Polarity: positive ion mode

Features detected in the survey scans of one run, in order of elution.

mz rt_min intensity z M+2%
253.073 7.56 1.5e1 - -
151.108 7.56 1.4e1 - -
177.128 7.57 4.5e1 - -
267.065 7.57 3.9e1 - -
165.127 7.57 3.6e1 - -
389.160 7.57 2.2e1 - -
362.288 7.58 3.7e1 - -
257.230 7.58 1.6e1 - -
145.937 7.58 1.5e1 - -
130.970 7.59 4.7e1 - -
211.126 7.59 9.6e0 - -
376.307 7.60 2.7e1 - -
386.168 7.61 1.8e1 - -
255.068 7.61 8.1e0 - -
354.236 7.62 3.3e1 - -
241.890 7.62 1.3e1 - -
301.250 7.62 1.2e1 - -
100.011 7.62 1.1e1 - -
685.456 7.62 1.1e1 - -
213.153 7.63 3.7e1 - -
389.167 7.63 2.8e1 - -
139.955 7.63 7.5e0 - -
716.417 7.64 3.9e1 - -
102.093 7.64 2.3e1 - -
201.013 7.64 2.0e1 - -
268.079 7.64 3.3e1 - -
596.309 7.64 2.2e1 - -
109.099 7.64 1.4e1 - -
133.102 7.65 2.8e1 - -
182.984 7.65 2.4e1 - -
159.967 7.65 1.5e1 - -
180.149 7.66 5.2e1 - -
309.101 7.66 1.6e1 - -
237.147 7.66 1.5e1 - -
121.103 7.66 1.5e1 - -
137.133 7.68 2.8e1 - -
536.157 7.69 1.1e1 - -
277.093 7.70 1.3e1 - -
139.991 7.70 1.8e1 - -
169.982 7.70 1.6e1 - -
